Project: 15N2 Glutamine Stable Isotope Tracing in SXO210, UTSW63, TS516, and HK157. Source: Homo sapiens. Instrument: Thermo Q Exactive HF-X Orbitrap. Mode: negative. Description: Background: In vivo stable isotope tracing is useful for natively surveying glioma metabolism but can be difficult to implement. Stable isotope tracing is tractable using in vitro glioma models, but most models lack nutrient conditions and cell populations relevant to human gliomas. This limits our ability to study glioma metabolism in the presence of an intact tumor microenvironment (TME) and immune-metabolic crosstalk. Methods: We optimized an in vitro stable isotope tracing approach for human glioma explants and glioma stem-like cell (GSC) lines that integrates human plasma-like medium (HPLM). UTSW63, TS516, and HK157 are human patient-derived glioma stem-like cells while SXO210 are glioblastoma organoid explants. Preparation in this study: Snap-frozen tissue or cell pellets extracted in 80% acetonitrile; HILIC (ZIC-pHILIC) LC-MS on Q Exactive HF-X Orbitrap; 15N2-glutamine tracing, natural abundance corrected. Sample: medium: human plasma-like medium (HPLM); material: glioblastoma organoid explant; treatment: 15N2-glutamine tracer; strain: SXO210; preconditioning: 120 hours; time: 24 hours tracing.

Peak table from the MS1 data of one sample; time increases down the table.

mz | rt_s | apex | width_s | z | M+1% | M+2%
256.086 | 406 | 1.1e5 | 45 | - | - | -
141.013 | 406 | 1.0e5 | 32 | - | - | -
150.017 | 406 | 8.6e4 | 8 | - | - | -
211.036 | 406 | 6.2e4 | 8 | - | - | -
275.048 | 406 | 6.2e4 | 8 | - | - | -
162.077 | 406 | 4.9e4 | 21 | - | - | -
105.019 | 408 | 6.5e5 | 37 | - | - | -
319.095 | 408 | 2.3e5 | 9 | - | - | -
259.074 | 408 | 2.0e5 | 7 | - | - | -
119.011 | 408 | 1.2e5 | 14 | - | - | -
187.010 | 408 | 8.3e4 | 34 | - | - | -
165.015 | 408 | 5.6e4 | 7 | - | - | -
129.019 | 409 | 3.5e5 | 25 | 1 | 9 | -
106.041 | 409 | 2.4e5 | 10 | - | - | -
335.069 | 409 | 6.5e4 | 9 | - | - | -
157.006 | 409 | 4.9e4 | 26 | - | - | -
278.929 | 411 | 1.4e5 | 79 | - | - | -
83.025 | 411 | 1.2e5 | 10 | - | - | -
420.945 | 411 | 4.8e4 | 29 | - | - | -
318.864 | 411 | 4.7e4 | 36 | - | - | -
174.993 | 412 | 8.7e5 | 59 | - | - | -
338.999 | 412 | 7.3e4 | 22 | - | - | -
116.007 | 412 | 6.9e4 | 17 | - | - | -
123.904 | 412 | 5.7e4 | 40 | - | - | -
201.026 | 413 | 8.3e5 | 46 | - | - | -
223.020 | 413 | 2.8e5 | 73 | - | - | -
374.993 | 413 | 6.1e4 | 20 | - | - | -
158.989 | 414 | 2.7e5 | 104 | - | - | -
132.982 | 414 | 2.3e5 | 77 | - | - | -
71.014 | 414 | 2.0e5 | 21 | - | - | -
220.996 | 414 | 8.7e4 | 17 | - | - | -
166.994 | 414 | 5.8e4 | 47 | - | - | -
142.020 | 416 | 5.5e5 | 102 | - | - | -
232.976 | 416 | 9.2e4 | 7 | - | - | -
141.013 | 416 | 9.0e4 | 12 | - | - | -
87.020 | 416 | 6.8e4 | 45 | - | - | -
134.866 | 416 | 6.7e4 | 16 | - | - | -
175.996 | 416 | 5.3e4 | 36 | - | - | -
299.006 | 417 | 2.7e5 | 46 | - | - | -
132.868 | 417 | 2.3e5 | 32 | - | - | -
215.033 | 417 | 2.0e5 | 10 | - | - | -
134.865 | 417 | 1.4e5 | 23 | - | - | -
283.029 | 417 | 9.0e4 | 43 | - | - | -
396.984 | 417 | 8.4e4 | 44 | - | - | -
259.014 | 417 | 6.2e4 | 7 | - | - | -
124.004 | 417 | 5.8e4 | 14 | - | - | -
136.863 | 417 | 5.3e4 | 10 | - | - | -
265.031 | 417 | 5.3e4 | 9 | - | - | -
318.096 | 417 | 4.9e4 | 9 | - | - | -
146.082 | 418 | 7.6e5 | 8 | 1 | 5 | -
124.991 | 418 | 2.0e5 | 8 | - | - | -
206.103 | 418 | 1.8e5 | 9 | - | - | -
165.059 | 418 | 1.4e5 | 24 | - | - | -
183.027 | 418 | 1.3e5 | 9 | - | - | -
196.065 | 418 | 9.7e4 | 13 | - | - | -
302.122 | 418 | 7.9e4 | 8 | - | - | -
226.954 | 418 | 7.4e4 | 39 | - | - | -
217.030 | 418 | 6.2e4 | 10 | - | - | -
403.001 | 418 | 4.7e4 | 16 | - | - | -
146.046 | 419 | 6.1e5 | 8 | - | - | -
234.976 | 419 | 1.2e5 | 44 | - | - | -
215.023 | 419 | 1.1e5 | 8 | - | - | -
224.166 | 419 | 1.1e5 | 37 | - | - | -
225.212 | 419 | 9.1e4 | 8 | - | - | -
320.997 | 419 | 5.6e4 | 11 | - | - | -
127.004 | 420 | 9.5e4 | 9 | - | - | -
305.023 | 420 | 7.5e4 | 60 | - | - | -
187.042 | 420 | 5.4e4 | 7 | - | - | -
185.022 | 420 | 5.1e4 | 5 | - | - | -
106.041 | 421 | 3.3e5 | 10 | - | - | -
218.023 | 421 | 6.7e4 | 11 | - | - | -
112.004 | 421 | 6.4e4 | 42 | - | - | -
137.036 | 422 | 5.7e5 | 8 | 1 | 7 | -
222.135 | 422 | 3.1e5 | 20 | - | - | -
202.049 | 422 | 1.1e5 | 11 | - | - | -
278.044 | 422 | 1.0e5 | 9 | - | - | -
201.113 | 422 | 9.9e4 | 9 | - | - | -
163.040 | 422 | 8.4e4 | 11 | - | - | -
300.026 | 422 | 8.0e4 | 10 | - | - | -
284.052 | 422 | 7.4e4 | 10 | - | - | -
128.010 | 422 | 6.5e4 | 13 | - | - | -
105.021 | 422 | 5.7e4 | 18 | - | - | -
524.939 | 422 | 4.7e4 | 27 | - | - | -
262.070 | 424 | 2.5e5 | 11 | 1 | 13 | -
157.062 | 424 | 1.3e5 | 13 | - | - | -
93.046 | 424 | 1.1e5 | 7 | - | - | -
382.029 | 424 | 5.6e4 | 9 | - | - | -
102.020 | 425 | 5.5e5 | 9 | - | - | -
124.040 | 425 | 8.5e4 | 33 | - | - | -
156.030 | 426 | 4.7e4 | 52 | - | - | -
179.035 | 427 | 5.3e4 | 53 | - | - | -
124.004 | 427 | 5.2e4 | 8 | - | - | -
164.979 | 428 | 1.5e5 | 14 | - | - | -
138.020 | 428 | 1.2e5 | 77 | - | - | -
141.014 | 428 | 8.1e4 | 23 | - | - | -
136.007 | 429 | 1.7e5 | 18 | - | - | -
121.031 | 431 | 5.8e5 | 6 | - | - | -
102.056 | 433 | 5.4e5 | 10 | - | - | -
181.010 | 433 | 2.6e5 | 133 | - | - | -
195.855 | 433 | 9.3e4 | 14 | - | - | -
